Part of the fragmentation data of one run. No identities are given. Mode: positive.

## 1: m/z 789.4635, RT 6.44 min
│ mass/charge │ INTENSITY │
│ 421.2299 │ 100 │
│ 184.0717 │ 70 │
│ 391.2196 │ 40 │
│ 422.2334 │ 20 │
│ 321.1416 │ 18 │
│ 392.2242 │ 7 │
│ 185.0747 │ 5 │
│ 221.0544 │ 4 │
│ 146.9799 │ 3 │
│ 423.2376 │ 3 │
│ 291.1323 │ 3 │
│ 203.0424 │ 2 │
│ 322.1468 │ 2 │

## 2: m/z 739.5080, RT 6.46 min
│ mass/charge │ INTENSITY │
│ 341.2637 │ 100 │
│ 342.2661 │ 19 │
│ 421.2308 │ 13 │
│ 737.5040 │ 3 │
│ 343.2710 │ 2 │
│ 422.2351 │ 2 │

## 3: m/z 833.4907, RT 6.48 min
│ mass/charge │ INTENSITY │
│ 435.2458 │ 100 │
│ 421.2303 │ 99 │
│ 422.2339 │ 21 │
│ 436.2501 │ 20 │
│ 321.1417 │ 18 │
│ 335.1575 │ 6 │
│ 146.9801 │ 4 │
│ 437.2505 │ 4 │
│ 221.0540 │ 3 │
│ 423.2372 │ 3 │
│ 322.1463 │ 2 │

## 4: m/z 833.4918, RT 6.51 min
│ mass/charge │ INTENSITY │
│ 435.2459 │ 100 │
│ 421.2304 │ 95 │
│ 436.2502 │ 21 │
│ 422.2340 │ 19 │
│ 321.1418 │ 13 │
│ 335.1581 │ 6 │
│ 146.9798 │ 4 │
│ 437.2523 │ 3 │
│ 423.2368 │ 3 │
│ 221.0535 │ 3 │

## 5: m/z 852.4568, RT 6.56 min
│ mass/charge │ INTENSITY │
│ 454.2123 │ 100 │
│ 456.2130 │ 40 │
│ 455.2159 │ 29 │
│ 199.0715 │ 17 │
│ 299.1596 │ 16 │
│ 399.2479 │ 15 │
│ 457.2119 │ 8 │
│ 435.2466 │ 3 │
│ 436.2454 │ 3 │
│ 400.2511 │ 3 │
│ 421.2350 │ 2 │
│ 300.1631 │ 2 │

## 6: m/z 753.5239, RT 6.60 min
│ mass/charge │ INTENSITY │
│ 355.2795 │ 100 │
│ 356.2832 │ 21 │
│ 184.0721 │ 18 │
│ 421.2307 │ 12 │
│ 751.5184 │ 10 │
│ 357.2849 │ 3 │
│ 422.2333 │ 2 │

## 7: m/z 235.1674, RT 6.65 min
│ mass/charge │ INTENSITY │
│ 235.1672 │ 100 │
│ 149.0578 │ 46 │
│ 165.0886 │ 24 │
│ 135.0782 │ 22 │
│ 163.0735 │ 14 │
│ 123.0420 │ 13 │
│ 164.0799 │ 8 │
│ 107.0467 │ 6 │
│ 150.0626 │ 5 │
│ 121.0635 │ 5 │
│ 95.0489 │ 3 │
│ 166.0931 │ 3 │
│ 136.0821 │ 3 │
│ 135.0461 │ 2 │
│ 179.1067 │ 2 │
│ 151.0669 │ 2 │
│ 123.0165 │ 1 │
│ 137.0904 │ 1 │

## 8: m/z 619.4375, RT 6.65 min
│ mass/charge │ INTENSITY │
│ 619.4377 │ 100 │
│ 540.0056 │ 3 │
│ 558.0182 │ 1 │
│ 477.9907 │ 1 │
│ 475.9882 │ 1 │
│ 205.0404 │ 1 │
│ 393.9705 │ 1 │

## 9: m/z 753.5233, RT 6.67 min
│ mass/charge │ INTENSITY │
│ 355.2787 │ 100 │
│ 356.2821 │ 20 │
│ 184.0718 │ 12 │
│ 421.2295 │ 11 │
│ 357.2870 │ 3 │
│ 751.5163 │ 2 │
│ 422.2342 │ 2 │

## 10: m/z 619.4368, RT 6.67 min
│ mass/charge │ INTENSITY │
│ 619.4368 │ 100 │
│ 540.0047 │ 4 │
│ 477.9900 │ 1 │
│ 558.0192 │ 1 │
│ 475.9959 │ 1 │
│ 355.2792 │ 1 │
│ 393.9634 │ 1 │
│ 455.9867 │ 1 │
│ 222.0651 │ 1 │

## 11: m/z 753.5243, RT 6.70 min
│ mass/charge │ INTENSITY │
│ 355.2792 │ 100 │
│ 356.2827 │ 21 │
│ 184.0715 │ 12 │
│ 421.2300 │ 11 │
│ 422.2337 │ 2 │
│ 357.2860 │ 2 │

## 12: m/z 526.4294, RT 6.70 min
│ mass/charge │ INTENSITY │
│ 184.0713 │ 100 │
│ 133.0848 │ 19 │
│ 177.1119 │ 12 │
│ 327.1999 │ 11 │
│ 104.1044 │ 10 │
│ 185.0759 │ 9 │
│ 524.3652 │ 6 │
│ 341.3015 │ 4 │
│ 509.4017 │ 4 │
│ 239.1435 │ 4 │
│ 221.1367 │ 3 │
│ 124.9969 │ 3 │
│ 283.1758 │ 3 │
│ 219.1746 │ 3 │
│ 195.1176 │ 3 │
│ 271.2647 │ 2 │
│ 186.0773 │ 2 │
│ 315.2834 │ 2 │

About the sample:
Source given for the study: animalia
Mass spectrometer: maXis
Preparation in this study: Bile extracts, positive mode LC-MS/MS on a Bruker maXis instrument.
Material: bile
Method: positive mode LC-MS/MS, maXis
Data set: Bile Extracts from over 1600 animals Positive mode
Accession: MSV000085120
